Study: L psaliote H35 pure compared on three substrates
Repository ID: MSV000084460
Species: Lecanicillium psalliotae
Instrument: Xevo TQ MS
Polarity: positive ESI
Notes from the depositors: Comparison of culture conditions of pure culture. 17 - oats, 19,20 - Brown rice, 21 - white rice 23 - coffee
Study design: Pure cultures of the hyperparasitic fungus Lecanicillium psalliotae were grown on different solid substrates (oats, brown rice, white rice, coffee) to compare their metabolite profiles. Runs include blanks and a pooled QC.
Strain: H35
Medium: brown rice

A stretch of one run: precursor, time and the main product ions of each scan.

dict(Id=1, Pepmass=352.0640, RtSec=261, moz=np.array([232.060,257.114,260.053,267.065,280.125,287.128,288.048,310.131,320.076,336.289]), height=np.array([35.50,57.42,66.60,43.55,39.84,34.67,100.00,36.67,77.39,75.34]))

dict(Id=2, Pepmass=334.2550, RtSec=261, moz=np.array([227.107,257.118,258.124,259.116,280.121,287.127,289.122,298.130,305.144,310.131]), height=np.array([29.58,100.00,27.83,23.24,57.73,47.31,32.62,24.71,27.23,27.67]))

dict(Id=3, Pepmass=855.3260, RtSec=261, moz=np.array([109.067,135.043,154.086,180.064,262.107,288.122,327.086,667.195,685.229,837.280]), height=np.array([42.02,74.17,90.48,87.84,51.90,100.00,37.55,38.79,66.94,46.90]))

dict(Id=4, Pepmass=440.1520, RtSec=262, moz=np.array([241.082,265.086,283.097,284.102,404.148,405.281,421.273,422.156,423.289,424.290]), height=np.array([10.97,13.40,100.00,17.13,13.66,23.44,21.45,13.49,47.43,13.68]))

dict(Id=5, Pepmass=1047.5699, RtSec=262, moz=np.array([109.065,288.125,611.190,934.228]), height=np.array([20.12,32.93,100.00,20.46]))

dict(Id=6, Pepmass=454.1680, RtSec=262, moz=np.array([109.066,275.130,352.102,380.111,394.177,435.322,436.322,437.268,439.281,454.169]), height=np.array([13.43,15.76,32.18,30.88,27.29,100.00,39.75,21.25,20.00,15.09]))

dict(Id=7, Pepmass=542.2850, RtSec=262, moz=np.array([279.111,288.123,350.186,351.179,351.195,417.222,523.292,524.280,524.337,527.273]), height=np.array([22.47,13.00,100.00,13.56,21.23,21.36,10.83,12.91,19.82,14.29]))

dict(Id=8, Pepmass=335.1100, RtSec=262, moz=np.array([238.109,257.119,259.115,268.120,275.127,280.123,287.130,289.123,298.130,305.138]), height=np.array([14.76,35.94,12.04,55.71,29.25,16.77,16.15,17.54,100.00,57.28]))

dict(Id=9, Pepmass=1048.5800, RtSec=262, moz=np.array([109.065,140.068,248.095,602.215,611.186,612.201,613.175,636.130,1031.488,1046.515]), height=np.array([43.07,25.21,31.62,26.57,100.00,36.63,25.56,41.50,24.79,32.14]))

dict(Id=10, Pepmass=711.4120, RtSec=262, moz=np.array([109.065,135.045,274.107,384.274,402.284,675.384,676.389,693.396,694.399,711.412]), height=np.array([75.29,30.18,100.00,61.47,29.44,90.67,29.25,63.62,31.45,31.10]))

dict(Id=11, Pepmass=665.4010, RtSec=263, moz=np.array([109.065,288.123,296.258,314.267,342.263,360.275,468.331,486.342,647.386,665.401]), height=np.array([50.59,100.00,88.67,84.77,89.70,88.23,48.05,57.18,47.34,76.27]))

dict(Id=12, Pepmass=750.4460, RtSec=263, moz=np.array([601.326,619.336,620.343,621.344,636.364,637.367,638.372,707.420,707.445,708.427]), height=np.array([12.40,52.55,17.89,4.05,100.00,40.33,7.00,28.25,8.48,13.94]))

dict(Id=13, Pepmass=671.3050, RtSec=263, moz=np.array([345.253,390.209,491.108,557.210,558.217,575.166,576.171,669.271,669.300,671.295]), height=np.array([9.32,11.25,12.37,37.67,8.90,35.14,9.16,8.77,9.66,100.00]))

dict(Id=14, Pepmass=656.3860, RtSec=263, moz=np.array([345.253,346.256,453.080,541.223,542.217,545.206,555.330,556.330,638.369,656.388]), height=np.array([43.42,48.73,51.85,91.54,42.61,32.44,47.80,36.10,30.50,100.00]))

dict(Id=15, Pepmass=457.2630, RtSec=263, moz=np.array([268.173,298.183,394.177,417.211,421.267,428.199,438.273,439.282,440.288,441.306]), height=np.array([24.92,46.16,63.43,26.30,35.23,21.67,27.62,100.00,28.55,25.29]))

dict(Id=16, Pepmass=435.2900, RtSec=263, moz=np.array([111.056,179.051,241.087,267.162,391.264,394.183,417.243,418.156,419.253,421.269]), height=np.array([40.11,38.03,40.77,38.17,42.77,41.35,79.98,66.72,100.00,81.54]))

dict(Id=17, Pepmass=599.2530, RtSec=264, moz=np.array([259.059,300.126,314.138,424.175,469.077,484.183,486.095,569.187,581.245,599.246]), height=np.array([48.15,59.87,62.43,77.70,54.92,59.09,73.68,100.00,63.52,86.24]))

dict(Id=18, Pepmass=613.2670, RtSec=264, moz=np.array([314.137,334.150,340.148,424.167,481.101,482.105,500.105,566.193,567.197,583.165]), height=np.array([40.36,64.06,33.23,60.11,100.00,36.87,32.13,86.87,31.71,32.18]))

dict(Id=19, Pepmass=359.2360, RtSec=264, moz=np.array([161.107,174.115,175.119,231.185,244.193,245.201,246.204,288.183,289.187,344.245]), height=np.array([4.14,38.07,5.34,8.97,47.16,100.00,15.73,39.30,7.69,11.78]))

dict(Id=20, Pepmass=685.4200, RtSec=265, moz=np.array([290.140,308.147,314.269,345.253,346.256,360.274,572.330,649.410,666.399,667.420]), height=np.array([15.37,12.84,11.90,100.00,18.65,16.54,11.19,10.66,21.36,23.51]))

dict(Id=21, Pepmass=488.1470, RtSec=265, moz=np.array([306.076,388.115,416.147,428.149,429.301,442.164,444.143,446.168,457.267,473.326]), height=np.array([100.00,27.22,58.89,36.33,26.64,31.94,88.69,41.73,53.33,28.64]))

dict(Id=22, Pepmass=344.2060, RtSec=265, moz=np.array([174.115,231.186,232.186,244.194,245.201,271.216,274.166,284.140,329.222,344.204]), height=np.array([26.96,46.23,13.85,38.25,75.87,100.00,22.23,20.50,45.90,21.03]))

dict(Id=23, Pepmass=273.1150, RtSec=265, moz=np.array([135.082,179.105,213.139,231.105,235.170,241.133,245.122,249.149,257.009,273.116]), height=np.array([8.58,9.09,10.15,8.90,100.00,62.43,15.71,16.01,64.26,40.55]))

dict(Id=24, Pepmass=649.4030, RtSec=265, moz=np.array([109.064,135.044,274.109,331.120,449.084,528.226,588.142,618.158,620.174,633.249]), height=np.array([34.85,56.66,36.62,33.31,53.38,41.37,41.97,57.36,100.00,55.42]))

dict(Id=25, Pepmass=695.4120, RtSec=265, moz=np.array([109.065,135.044,180.066,288.123,342.265,360.271,384.279,385.277,679.421,695.402]), height=np.array([38.92,31.59,21.51,100.00,26.29,18.57,27.47,20.56,16.24,48.24]))

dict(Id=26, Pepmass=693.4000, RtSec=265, moz=np.array([274.108,296.257,320.259,324.252,342.266,384.278,385.280,402.284,510.326,675.381]), height=np.array([27.69,37.04,24.91,33.06,50.59,100.00,23.06,36.11,31.01,29.05]))

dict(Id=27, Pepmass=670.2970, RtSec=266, moz=np.array([345.253,346.258,538.297,539.310,555.325,556.336,557.339,652.396,653.399,670.295]), height=np.array([6.11,3.16,2.89,5.78,5.06,11.08,3.86,5.36,2.01,100.00]))

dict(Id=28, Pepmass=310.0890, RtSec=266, moz=np.array([227.033,227.110,241.127,249.162,257.117,268.195,269.156,278.175,295.055,295.203]), height=np.array([50.72,50.94,40.23,34.59,58.40,100.00,41.23,30.81,44.11,31.27]))

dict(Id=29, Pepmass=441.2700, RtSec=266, moz=np.array([161.096,241.120,243.138,253.159,297.147,405.281,422.277,423.289,424.293,425.302]), height=np.array([13.46,12.28,19.20,12.07,12.63,37.27,13.54,100.00,30.70,23.61]))

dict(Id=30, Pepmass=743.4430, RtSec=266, moz=np.array([109.065,135.045,262.104,274.108,288.123,289.125,384.275,402.282,552.176,707.412]), height=np.array([45.34,18.05,18.25,18.05,100.00,24.77,50.93,19.62,39.14,16.19]))

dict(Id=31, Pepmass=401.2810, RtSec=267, moz=np.array([342.265,360.146,361.163,361.201,383.225,384.263,384.281,385.243,385.273,386.189]), height=np.array([85.10,78.02,100.00,64.11,71.72,77.17,100.00,93.31,94.95,64.73]))

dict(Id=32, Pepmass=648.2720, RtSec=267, moz=np.array([135.044,154.085,157.090,274.110,314.273,342.262,345.257,360.280,633.373,648.278]), height=np.array([18.99,20.26,16.08,26.54,26.61,19.45,39.53,21.20,28.96,100.00]))

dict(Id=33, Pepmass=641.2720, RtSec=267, moz=np.array([324.123,338.138,356.147,434.159,466.189,541.080,581.148,609.143,610.146,623.258]), height=np.array([17.13,17.54,19.06,33.15,17.93,19.67,22.55,100.00,40.62,19.23]))

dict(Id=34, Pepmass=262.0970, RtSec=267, moz=np.array([180.065,191.080,207.135,221.130,229.017,235.099,243.025,245.132,247.149,248.120]), height=np.array([81.93,46.46,46.34,47.30,50.81,51.80,100.00,80.19,88.51,74.10]))

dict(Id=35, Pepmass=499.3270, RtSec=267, moz=np.array([135.045,142.124,202.145,229.165,435.274,471.120,480.298,481.316,484.188,484.346]), height=np.array([55.36,63.54,84.70,77.33,67.28,100.00,38.92,39.28,33.33,36.21]))

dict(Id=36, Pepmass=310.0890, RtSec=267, moz=np.array([172.087,204.176,227.035,239.050,267.209,268.194,272.173,293.197,295.202,299.173]), height=np.array([34.76,55.49,84.62,34.55,66.61,100.00,42.41,35.14,35.25,43.01]))

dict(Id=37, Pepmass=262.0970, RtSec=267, moz=np.array([180.066,183.119,187.110,219.117,235.064,236.078,237.165,243.029,245.078,247.148]), height=np.array([94.21,60.84,67.87,78.03,100.00,80.14,75.81,84.35,89.77,65.27]))

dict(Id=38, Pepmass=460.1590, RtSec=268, moz=np.array([195.055,196.060,251.118,252.121,269.129,279.113,280.115,297.123,414.179,415.185]), height=np.array([36.82,5.01,65.82,12.46,15.47,100.00,17.08,17.98,36.87,12.32]))

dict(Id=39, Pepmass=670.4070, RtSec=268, moz=np.array([345.254,346.257,514.149,538.299,539.308,555.325,556.335,652.394,653.211,670.401]), height=np.array([42.71,24.42,28.19,21.34,24.43,41.77,59.01,31.68,19.06,100.00]))

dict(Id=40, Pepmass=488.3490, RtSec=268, moz=np.array([276.104,332.157,447.170,447.324,454.367,459.323,471.274,471.309,473.245,473.279]), height=np.array([35.63,46.48,34.95,100.00,35.29,55.55,63.29,36.64,52.81,63.42]))

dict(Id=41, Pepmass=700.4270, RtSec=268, moz=np.array([345.254,569.327,570.321,586.345,587.338,587.361,668.388,670.210,682.405,683.411]), height=np.array([50.10,46.60,24.01,100.00,26.17,18.84,31.55,16.23,52.85,29.38]))

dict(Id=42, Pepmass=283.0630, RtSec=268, moz=np.array([210.092,213.891,222.078,237.100,255.111,265.097,265.161,266.101,267.065,267.140]), height=np.array([38.89,20.19,26.19,100.00,22.26,88.03,15.92,14.50,17.33,12.24]))

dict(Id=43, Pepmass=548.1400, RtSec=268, moz=np.array([170.063,287.136,309.071,349.073,351.083,352.096,379.081,435.072,436.076,531.353]), height=np.array([10.92,9.57,15.34,11.55,18.67,9.46,19.26,100.00,26.20,9.27]))

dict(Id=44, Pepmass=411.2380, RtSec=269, moz=np.array([195.054,251.114,279.117,312.115,313.120,330.129,353.101,381.092,394.200,396.178]), height=np.array([40.82,95.68,74.90,100.00,35.29,37.78,31.98,39.59,32.61,90.21]))

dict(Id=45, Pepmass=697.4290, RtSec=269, moz=np.array([135.041,288.121,296.263,314.265,345.251,360.277,569.319,586.349,665.389,682.401]), height=np.array([23.10,32.40,23.28,21.35,50.15,20.37,54.30,100.00,32.18,66.99]))

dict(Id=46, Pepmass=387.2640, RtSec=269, moz=np.array([174.115,244.188,245.198,246.210,315.201,316.213,347.142,349.155,371.198,372.255]), height=np.array([31.81,23.88,100.00,25.06,39.29,17.15,14.72,34.67,14.28,20.53]))

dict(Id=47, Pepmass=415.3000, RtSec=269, moz=np.array([258.148,269.140,359.124,371.160,380.184,385.153,398.124,398.205,399.217,400.140]), height=np.array([46.65,45.19,86.71,46.65,53.58,56.05,53.58,58.39,46.76,100.00]))

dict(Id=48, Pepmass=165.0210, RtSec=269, moz=np.array([127.052,140.049,140.066,141.058,141.069]), height=np.array([100.00,74.91,53.46,55.01,41.44]))

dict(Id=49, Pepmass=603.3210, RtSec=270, moz=np.array([406.164,407.157,486.209,487.217,504.215,585.317,586.319,587.307,587.326,603.317]), height=np.array([12.08,5.10,39.92,12.67,5.05,100.00,37.52,5.62,9.90,17.64]))

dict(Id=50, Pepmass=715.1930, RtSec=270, moz=np.array([109.070,135.043,288.129,296.255,314.264,360.273,603.202,643.161,644.165,656.164]), height=np.array([24.10,44.34,33.57,23.47,22.22,45.99,100.00,48.86,31.62,54.52]))

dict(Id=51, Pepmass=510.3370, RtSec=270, moz=np.array([236.151,436.187,450.332,494.345]), height=np.array([35.45,27.04,100.00,30.70]))

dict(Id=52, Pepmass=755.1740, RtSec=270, moz=np.array([135.043,208.004,208.015,275.995,309.074,310.080,447.086,586.071,642.070,643.077]), height=np.array([13.60,40.19,18.91,32.30,100.00,11.94,49.83,11.53,47.27,15.26]))

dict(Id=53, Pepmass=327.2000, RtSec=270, moz=np.array([256.151,280.263,285.231,297.189,309.074,309.157,309.231,311.062,311.203,313.050]), height=np.array([26.38,37.06,39.49,19.48,100.00,29.10,33.15,23.63,26.59,24.75]))

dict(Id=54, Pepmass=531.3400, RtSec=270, moz=np.array([184.074,211.096,361.116,367.203,368.205,377.061,419.078,494.207,500.189,516.332]), height=np.array([28.77,30.36,22.45,100.00,45.41,25.56,23.31,23.37,24.50,32.30]))

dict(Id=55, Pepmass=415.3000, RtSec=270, moz=np.array([216.123,223.047,251.072,302.176,332.005,352.019,373.289,399.150,399.233,415.304]), height=np.array([47.14,19.51,21.78,19.72,19.51,24.25,20.89,19.62,39.81,100.00]))

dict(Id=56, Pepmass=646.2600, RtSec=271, moz=np.array([109.066,180.067,288.124,532.068,586.239,614.239,615.261,628.222,628.370,646.262]), height=np.array([16.75,23.85,34.29,27.27,22.85,100.00,16.92,23.38,16.78,87.89]))

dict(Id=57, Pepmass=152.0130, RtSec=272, moz=np.array([72.937,113.962,113.970,114.046,127.057,135.061,139.064,150.054,150.173,152.015]), height=np.array([17.06,32.67,15.13,20.55,19.51,18.70,31.55,100.00,13.65,32.51]))

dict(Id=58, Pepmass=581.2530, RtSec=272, moz=np.array([309.075,351.085,352.093,379.071,402.232,435.072,436.072,550.173,552.184,564.292]), height=np.array([32.67,21.08,19.64,15.04,20.63,100.00,27.56,94.24,15.23,16.02]))

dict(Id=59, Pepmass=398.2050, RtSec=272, moz=np.array([245.114,293.127,328.150,356.184,357.205,359.170,359.220,361.221,369.090,380.188]), height=np.array([80.81,61.92,100.00,67.34,65.62,66.28,85.92,67.44,72.20,92.56]))

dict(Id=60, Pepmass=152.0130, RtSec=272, moz=np.array([72.940,113.962,115.054,127.057,128.062,134.060,135.063,138.050,150.056,152.015]), height=np.array([9.03,15.97,13.07,6.83,7.51,56.13,6.68,7.08,100.00,15.79]))

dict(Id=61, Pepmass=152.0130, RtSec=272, moz=np.array([113.964,114.046,128.053,134.058,150.056,152.016]), height=np.array([10.35,9.09,5.14,38.15,100.00,4.27]))

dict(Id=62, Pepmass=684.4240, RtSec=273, moz=np.array([345.254,496.141,539.311,571.226,651.384,652.394,653.211,653.399,654.217,684.418]), height=np.array([27.00,26.73,64.84,33.54,29.15,68.07,56.88,34.35,26.07,100.00]))

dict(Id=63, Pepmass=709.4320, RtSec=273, moz=np.array([109.065,111.080,288.123,290.139,296.258,308.154,342.260,384.274,494.349,691.410]), height=np.array([25.29,27.47,29.76,63.48,24.60,24.23,26.68,100.00,68.12,23.58]))

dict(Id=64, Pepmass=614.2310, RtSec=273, moz=np.array([180.065,263.091,314.140,340.152,347.110,398.196,424.176,425.177,442.182,614.222]), height=np.array([46.09,44.68,83.74,52.05,50.78,43.58,100.00,47.78,95.75,81.40]))

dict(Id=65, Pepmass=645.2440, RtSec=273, moz=np.array([154.084,288.119,306.131,475.152,490.147,514.163,532.066,627.244,628.228,645.247]), height=np.array([27.76,40.41,24.99,29.96,24.48,26.49,41.92,32.10,30.52,100.00]))

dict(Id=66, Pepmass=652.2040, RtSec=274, moz=np.array([434.162,449.084,462.156,557.186,619.226,620.183,620.238,633.353,635.224,652.204]), height=np.array([40.01,30.37,50.78,26.42,100.00,24.78,25.61,22.46,27.03,24.18]))

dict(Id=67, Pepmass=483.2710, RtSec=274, moz=np.array([203.054,265.093,288.128,294.125,313.105,322.123,359.275,453.242,465.245,468.344]), height=np.array([100.00,20.69,11.55,48.45,12.74,10.17,12.80,10.82,10.02,15.29]))

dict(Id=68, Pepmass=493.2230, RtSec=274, moz=np.array([251.118,279.113,280.117,297.124,348.171,349.173,376.166,430.175]), height=np.array([20.14,100.00,18.38,5.72,96.92,26.37,5.26,13.17]))

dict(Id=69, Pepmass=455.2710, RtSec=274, moz=np.array([86.059,276.272,283.096,294.279,295.279,301.177,436.178,437.267,438.320,439.286]), height=np.array([9.66,10.22,13.34,100.00,22.81,9.68,9.24,13.96,10.43,26.26]))

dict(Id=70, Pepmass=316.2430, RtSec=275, moz=np.array([196.041,235.005,279.091,280.264,281.268,290.062,298.268,298.280,299.179,300.054]), height=np.array([48.29,53.34,74.17,100.00,48.67,88.09,49.17,58.84,42.49,44.23]))

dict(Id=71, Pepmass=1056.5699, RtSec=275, moz=np.array([445.208,508.156,687.333,702.320,703.322,704.325,926.411,926.452,1038.489,1039.497]), height=np.array([31.09,34.15,32.89,46.59,49.47,29.75,25.47,30.80,100.00,44.14]))

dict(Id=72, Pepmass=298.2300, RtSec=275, moz=np.array([159.116,171.115,187.077,195.054,251.117,251.140,252.129,269.129,279.113,280.116]), height=np.array([13.21,11.52,17.02,45.57,68.85,11.45,15.44,24.48,100.00,22.35]))

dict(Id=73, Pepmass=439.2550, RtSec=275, moz=np.array([225.129,281.152,395.297,403.264,405.280,413.298,421.272,422.277,423.289,424.287]), height=np.array([14.46,17.92,31.30,20.12,20.49,33.24,70.61,26.41,100.00,25.84]))

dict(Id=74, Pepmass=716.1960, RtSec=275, moz=np.array([288.126,603.214,643.167,656.171,657.179,658.175,683.304,683.404,697.426,698.403]), height=np.array([36.61,22.53,33.64,100.00,27.27,32.26,21.87,64.72,26.66,23.22]))

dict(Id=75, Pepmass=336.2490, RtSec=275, moz=np.array([225.065,237.098,253.056,253.085,278.095,279.110,280.265,296.140,322.085,336.244]), height=np.array([50.38,32.92,39.96,54.12,31.90,46.26,41.83,34.74,35.99,100.00]))

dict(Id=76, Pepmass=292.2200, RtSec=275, moz=np.array([195.055,224.107,236.092,237.120,251.038,251.052,267.100,276.088,277.118,277.215]), height=np.array([41.68,26.57,28.29,25.40,43.53,59.27,25.34,85.70,100.00,27.63]))

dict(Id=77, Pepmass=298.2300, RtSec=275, moz=np.array([171.118,195.056,236.095,240.123,251.117,269.125,279.114,281.151,283.149,283.170]), height=np.array([14.29,46.66,27.86,15.75,65.04,20.37,100.00,27.56,16.82,17.93]))

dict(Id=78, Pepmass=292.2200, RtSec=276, moz=np.array([195.055,233.129,235.141,236.090,251.039,251.050,251.119,276.089,277.093,277.117]), height=np.array([78.96,27.64,25.29,33.74,43.12,73.54,55.22,100.00,27.54,84.91]))

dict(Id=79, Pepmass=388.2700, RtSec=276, moz=np.array([294.279,306.279,324.289,325.289,342.301,349.143,351.164,352.288,370.295,388.271]), height=np.array([20.14,30.78,82.51,22.94,72.90,38.68,24.24,30.41,100.00,34.09]))

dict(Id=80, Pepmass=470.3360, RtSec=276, moz=np.array([145.102,266.079,284.094,324.147,389.174,397.174,398.180,453.259,453.300,455.278]), height=np.array([23.50,21.05,34.58,49.04,26.55,100.00,36.25,24.90,28.76,55.48]))

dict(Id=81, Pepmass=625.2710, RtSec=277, moz=np.array([319.195,341.046,357.075,384.127,384.149,427.084,454.068,457.113,498.211,625.270]), height=np.array([18.86,12.71,18.13,11.72,14.70,22.24,12.74,12.65,14.44,100.00]))

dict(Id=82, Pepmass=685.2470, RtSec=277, moz=np.array([345.253,384.140,514.148,571.231,585.241,649.216,652.394,653.398,667.227,685.242]), height=np.array([32.71,42.41,100.00,55.66,57.81,44.17,61.96,39.09,61.96,85.69]))

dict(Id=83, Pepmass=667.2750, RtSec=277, moz=np.array([314.263,345.253,360.275,496.378,514.393,634.165,636.177,649.397,650.208,667.271]), height=np.array([6.27,22.83,8.36,6.52,11.11,7.73,8.86,7.36,6.49,100.00]))

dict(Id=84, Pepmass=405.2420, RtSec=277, moz=np.array([227.143,298.274,326.267,340.118,344.279,363.167,374.268,375.274,387.264,389.279]), height=np.array([9.43,9.31,17.14,12.03,30.08,9.04,100.00,21.28,17.44,18.14]))

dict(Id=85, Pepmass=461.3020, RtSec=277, moz=np.array([189.090,401.279,402.281,425.298,428.249,442.306,443.295,444.297,445.288,461.297]), height=np.array([16.62,41.92,19.65,33.65,21.44,30.92,100.00,30.44,25.19,40.04]))

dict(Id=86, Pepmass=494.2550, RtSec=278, moz=np.array([149.133,162.022,179.049,315.233,372.236,373.239,447.268,475.263,476.265,477.265]), height=np.array([13.90,20.29,16.71,22.41,76.09,25.18,13.56,100.00,38.67,13.39]))

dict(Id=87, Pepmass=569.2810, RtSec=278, moz=np.array([245.063,289.054,290.057,349.177,465.283,525.303,526.307]), height=np.array([29.48,100.00,12.05,8.09,4.19,23.90,6.62]))

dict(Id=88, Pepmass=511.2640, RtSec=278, moz=np.array([162.023,179.049,315.232,365.215,372.236,475.264,476.265,493.273,494.276,511.268]), height=np.array([17.70,12.68,14.49,18.65,28.78,87.45,28.47,100.00,33.06,30.20]))

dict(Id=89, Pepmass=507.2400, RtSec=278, moz=np.array([195.054,251.117,252.121,279.113,280.116,297.122,348.170,349.174,376.164,491.259]), height=np.array([6.03,22.30,4.42,94.63,17.36,7.48,100.00,24.94,5.87,7.30]))

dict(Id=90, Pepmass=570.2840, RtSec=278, moz=np.array([245.065,289.054,290.057,349.174,350.184,377.172,411.266,525.304,526.303,553.343]), height=np.array([40.42,100.00,12.72,39.83,10.31,8.13,12.33,24.55,12.02,8.68]))

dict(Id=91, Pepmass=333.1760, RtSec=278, moz=np.array([237.104,263.140,265.097,276.969,277.073,291.085,293.117,303.036,308.145,333.178]), height=np.array([39.67,25.62,41.59,30.08,21.93,17.95,31.33,23.04,17.84,100.00]))

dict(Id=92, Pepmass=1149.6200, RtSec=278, moz=np.array([216.074,337.172,352.175,493.273,517.226,542.715,563.256,960.302,1019.322,1102.429]), height=np.array([36.82,99.22,39.11,63.18,50.24,43.07,100.00,37.04,52.10,60.21]))

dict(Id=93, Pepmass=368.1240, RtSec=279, moz=np.array([195.054,251.119,279.109,295.157,311.179,326.134,329.132,339.160,350.268,352.103]), height=np.array([64.51,80.73,100.00,47.32,59.52,84.29,69.36,43.76,43.14,49.58]))

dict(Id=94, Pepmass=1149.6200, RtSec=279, moz=np.array([208.054,244.141,288.126,337.172,517.219,518.225,916.378,1090.234,1117.356,1132.305]), height=np.array([71.34,53.17,100.00,72.22,70.12,65.28,92.82,57.62,49.98,53.81]))

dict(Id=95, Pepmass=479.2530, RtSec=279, moz=np.array([175.083,433.278,437.238,438.189,450.081,460.239,462.108,462.339,463.110,464.311]), height=np.array([33.01,35.37,32.56,62.90,100.00,36.01,50.65,61.26,35.76,43.13]))

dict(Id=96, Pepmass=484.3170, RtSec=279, moz=np.array([165.125,209.134,295.171,357.266,452.174,466.323,467.272,467.298,467.334,468.279]), height=np.array([30.69,32.56,29.37,100.00,29.79,92.55,42.93,32.87,38.30,32.01]))

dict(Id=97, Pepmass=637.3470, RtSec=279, moz=np.array([315.231,365.213,372.235,475.260,493.271,494.273,619.341,620.344,621.347,637.356]), height=np.array([9.90,10.75,39.21,36.89,67.87,17.00,100.00,46.19,11.41,9.83]))

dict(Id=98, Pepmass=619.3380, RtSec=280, moz=np.array([372.235,373.237,400.230,425.221,457.247,475.257,493.272,494.265,494.287,619.343]), height=np.array([58.01,14.86,8.66,7.19,6.64,16.55,38.26,8.44,5.41,100.00]))

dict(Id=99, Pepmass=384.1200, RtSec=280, moz=np.array([306.125,323.087,324.134,338.150,339.152,348.290,355.062,366.140,366.165,366.296]), height=np.array([100.00,35.33,24.06,78.25,29.56,60.65,26.73,48.66,49.85,50.83]))

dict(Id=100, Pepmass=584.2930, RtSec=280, moz=np.array([248.090,262.110,288.126,544.203,551.346,566.311,567.315,568.311]), height=np.array([5.56,5.76,9.45,4.36,5.70,100.00,46.92,10.99]))

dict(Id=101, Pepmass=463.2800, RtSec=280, moz=np.array([119.084,320.184,321.185,355.254,420.264,423.285,426.317,432.265,434.143,446.173]), height=np.array([34.48,100.00,34.48,33.06,49.23,32.63,34.48,57.81,38.79,48.56]))

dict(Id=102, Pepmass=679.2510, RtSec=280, moz=np.array([135.045,427.321,462.152,490.146,491.155,564.151,567.267,647.230,661.229,679.244]), height=np.array([26.25,25.68,43.24,31.57,29.85,27.64,26.76,38.24,25.17,100.00]))

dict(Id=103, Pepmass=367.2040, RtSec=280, moz=np.array([213.091,306.114,306.128,323.092,323.200,327.070,327.190,329.215,338.148,350.221]), height=np.array([100.00,30.56,37.98,24.93,28.14,44.37,26.83,24.36,30.46,34.43]))

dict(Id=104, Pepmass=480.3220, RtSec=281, moz=np.array([348.174,350.129,365.150,422.157,441.303,462.272,462.334,463.338,464.336,465.260]), height=np.array([7.38,9.82,8.64,6.19,6.50,9.07,100.00,30.98,7.71,6.93]))

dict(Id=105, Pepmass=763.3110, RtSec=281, moz=np.array([109.063,280.263,330.184,369.170,552.189,564.212,730.456,731.440,733.434,745.284]), height=np.array([45.51,100.00,36.70,57.80,36.89,40.14,45.66,69.85,44.38,50.37]))

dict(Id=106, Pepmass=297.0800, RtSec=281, moz=np.array([167.062,195.055,196.059,224.107,236.095,251.118,252.121,269.128,279.113,280.116]), height=np.array([4.84,55.42,7.97,10.86,13.59,91.70,16.32,21.36,100.00,20.80]))

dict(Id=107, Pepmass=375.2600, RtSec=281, moz=np.array([175.116,244.194,245.205,246.207,279.111,301.223,303.201,333.150,337.217,348.167]), height=np.array([38.76,77.88,45.70,80.85,45.98,44.69,44.13,66.89,100.00,40.67]))

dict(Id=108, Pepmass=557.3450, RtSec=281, moz=np.array([374.126,517.261,522.350,528.248,538.281,538.315,539.271,539.343,540.338,557.339]), height=np.array([13.69,14.72,13.83,12.74,12.40,19.92,13.96,76.64,44.95,100.00]))

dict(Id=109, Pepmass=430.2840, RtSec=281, moz=np.array([249.164,351.041,351.158,352.169,370.297,397.133,412.306,413.279,415.243,415.298]), height=np.array([26.15,37.48,100.00,27.15,27.03,20.76,68.90,24.74,24.61,49.76]))

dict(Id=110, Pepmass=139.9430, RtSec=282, moz=np.array([98.963,99.012,100.958,113.038,115.055,128.061]), height=np.array([50.40,21.17,33.33,100.00,77.68,32.81]))

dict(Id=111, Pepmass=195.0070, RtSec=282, moz=np.array([113.964,140.050,141.052,167.061,168.063,185.071]), height=np.array([5.28,100.00,11.08,80.21,11.60,5.26]))

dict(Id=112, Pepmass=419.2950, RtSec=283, moz=np.array([358.270,359.277,375.275,380.221,401.317,402.271,403.248,403.268,404.279,405.276]), height=np.array([100.00,19.25,15.23,84.71,22.80,14.70,18.77,27.97,29.95,28.73]))

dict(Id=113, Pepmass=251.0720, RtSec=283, moz=np.array([182.077,195.055,212.044,212.088,224.110,234.104,234.117,235.111,235.146,236.091]), height=np.array([70.10,100.00,60.06,65.18,93.35,91.12,60.89,61.28,60.10,91.50]))

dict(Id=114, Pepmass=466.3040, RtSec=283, moz=np.array([237.103,251.118,265.097,279.112,308.139,309.141,336.133,405.171,424.205,450.334]), height=np.array([20.18,13.82,35.62,62.01,100.00,19.38,21.09,17.91,13.90,25.05]))

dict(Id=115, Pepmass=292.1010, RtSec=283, moz=np.array([167.060,180.071,195.056,196.058,224.107,236.094,251.049,251.117,263.176,269.129]), height=np.array([9.78,5.47,100.00,13.98,11.65,7.75,8.24,28.32,4.12,10.77]))

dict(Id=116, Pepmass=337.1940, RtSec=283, moz=np.array([194.077,213.074,251.120,276.962,279.112,280.121,296.128,296.148,296.188,297.146]), height=np.array([29.49,74.61,38.44,34.99,100.00,23.36,16.44,71.37,20.80,18.96]))

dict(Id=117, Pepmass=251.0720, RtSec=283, moz=np.array([182.080,195.058,195.117,211.048,212.089,213.075,224.111,234.116,237.101,251.075]), height=np.array([90.20,66.23,70.23,79.18,100.00,84.67,71.04,59.44,60.75,95.41]))

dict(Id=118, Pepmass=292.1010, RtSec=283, moz=np.array([167.056,195.056,196.059,213.067,221.132,224.105,236.095,251.045,251.119,252.122]), height=np.array([9.45,100.00,17.55,9.19,8.85,19.13,13.82,12.72,56.45,14.48]))
